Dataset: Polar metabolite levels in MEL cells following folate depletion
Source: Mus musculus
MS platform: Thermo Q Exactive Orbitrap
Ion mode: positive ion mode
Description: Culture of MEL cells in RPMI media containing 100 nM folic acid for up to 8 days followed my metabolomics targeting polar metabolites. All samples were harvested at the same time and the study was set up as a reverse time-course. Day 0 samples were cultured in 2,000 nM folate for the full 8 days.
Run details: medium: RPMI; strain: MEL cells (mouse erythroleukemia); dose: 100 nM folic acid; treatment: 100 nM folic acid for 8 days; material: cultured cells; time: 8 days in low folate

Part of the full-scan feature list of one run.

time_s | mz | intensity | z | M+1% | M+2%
113 | 366.321 | 1.2e5 | - | - | -
113 | 400.341 | 1.2e5 | - | - | -
113 | 398.290 | 1.1e5 | - | - | -
113 | 372.274 | 1.1e5 | - | - | -
113 | 296.206 | 1.1e5 | - | - | -
113 | 342.227 | 9.5e4 | - | - | -
114 | 372.238 | 2.5e5 | - | - | -
114 | 346.258 | 1.4e5 | - | - | -
114 | 348.274 | 1.2e5 | - | - | -
114 | 443.272 | 1.1e5 | - | - | -
115 | 284.221 | 6.0e5 | 1 | 7 | -
115 | 510.355 | 5.5e5 | 1 | 38 | -
115 | 330.336 | 4.8e5 | - | - | -
115 | 480.344 | 4.6e5 | - | - | -
115 | 518.319 | 4.2e5 | - | - | -
115 | 192.138 | 4.2e5 | - | - | -
115 | 509.379 | 4.0e5 | - | - | -
115 | 309.227 | 3.7e5 | - | - | -
115 | 329.279 | 3.5e5 | 1 | 12 | -
115 | 376.305 | 3.2e5 | - | - | -
115 | 308.206 | 3.1e5 | - | - | -
115 | 508.340 | 3.0e5 | - | - | -
115 | 82.956 | 2.8e5 | - | - | -
115 | 696.436 | 2.3e5 | - | - | -
115 | 302.232 | 2.1e5 | - | - | -
115 | 728.556 | 2.0e5 | - | - | -
115 | 266.196 | 2.0e5 | - | - | -
115 | 270.206 | 1.9e5 | - | - | -
115 | 116.053 | 1.8e5 | - | - | -
115 | 452.277 | 1.8e5 | - | - | -
115 | 318.227 | 1.7e5 | - | - | -
115 | 346.222 | 1.7e5 | - | - | -
115 | 344.242 | 1.6e5 | - | - | -
115 | 372.222 | 1.6e5 | - | - | -
115 | 455.296 | 1.5e5 | - | - | -
115 | 263.149 | 1.5e5 | - | - | -
115 | 542.322 | 1.4e5 | - | - | -
115 | 334.222 | 1.4e5 | - | - | -
115 | 335.222 | 1.4e5 | - | - | -
115 | 296.258 | 1.3e5 | - | - | -
115 | 358.258 | 1.2e5 | - | - | -
115 | 257.222 | 1.2e5 | - | - | -
115 | 332.242 | 1.1e5 | - | - | -
115 | 370.306 | 1.1e5 | - | - | -
115 | 316.211 | 2.4e5 | - | - | -
115 | 402.269 | 1.3e5 | - | - | -
115 | 518.818 | 7.6e4 | - | - | -
116 | 300.216 | 7.9e5 | 1 | 20 | -
116 | 483.363 | 6.0e5 | 1 | 10 | -
116 | 234.133 | 5.2e5 | - | - | -
116 | 648.379 | 4.0e5 | - | - | -
116 | 584.356 | 4.0e5 | - | - | -
116 | 214.180 | 3.4e5 | - | - | -
116 | 255.159 | 2.8e5 | - | - | -
116 | 464.283 | 2.7e5 | - | - | -
116 | 284.185 | 2.4e5 | - | - | -
116 | 326.253 | 2.4e5 | - | - | -
116 | 200.164 | 2.3e5 | - | - | -
116 | 465.285 | 1.9e5 | - | - | -
116 | 116.107 | 1.8e5 | - | - | -
116 | 276.138 | 1.8e5 | - | - | -
116 | 332.279 | 1.8e5 | - | - | -
116 | 700.526 | 1.8e5 | - | - | -
116 | 356.264 | 1.6e5 | - | - | -
116 | 401.262 | 1.4e5 | - | - | -
116 | 304.248 | 1.4e5 | - | - | -
116 | 325.248 | 1.2e5 | - | - | -
116 | 312.237 | 1.1e5 | - | - | -
116 | 254.211 | 1.1e5 | - | - | -
116 | 350.217 | 1.1e5 | - | - | -
116 | 279.093 | 1.1e5 | - | - | -
116 | 354.285 | 9.8e4 | - | - | -
116 | 328.211 | 9.5e4 | - | - | -
116 | 440.313 | 9.4e4 | - | - | -
117 | 272.185 | 2.1e5 | - | - | -
118 | 264.180 | 7.7e5 | - | - | -
118 | 113.060 | 6.8e5 | - | - | -
118 | 262.164 | 6.4e5 | - | - | -
118 | 482.324 | 5.1e5 | - | - | -
118 | 652.411 | 4.4e5 | - | - | -
118 | 517.330 | 3.6e5 | - | - | -
118 | 207.159 | 3.4e5 | - | - | -
118 | 331.204 | 2.9e5 | - | - | -
118 | 328.197 | 2.7e5 | - | - | -
118 | 702.540 | 2.7e5 | - | - | -
118 | 298.186 | 2.4e5 | - | - | -
118 | 357.235 | 2.2e5 | - | - | -
118 | 295.211 | 2.1e5 | - | - | -
118 | 511.395 | 2.1e5 | - | - | -
118 | 272.222 | 1.9e5 | - | - | -
118 | 540.832 | 1.8e5 | - | - | -
118 | 519.324 | 1.8e5 | - | - | -
118 | 812.540 | 1.7e5 | - | - | -
118 | 370.280 | 1.6e5 | - | - | -
118 | 416.249 | 1.4e5 | - | - | -
118 | 509.344 | 1.2e5 | - | - | -
118 | 338.196 | 1.1e5 | - | - | -
118 | 380.279 | 1.1e5 | - | - | -
118 | 342.212 | 1.1e5 | - | - | -
118 | 354.227 | 9.9e4 | - | - | -
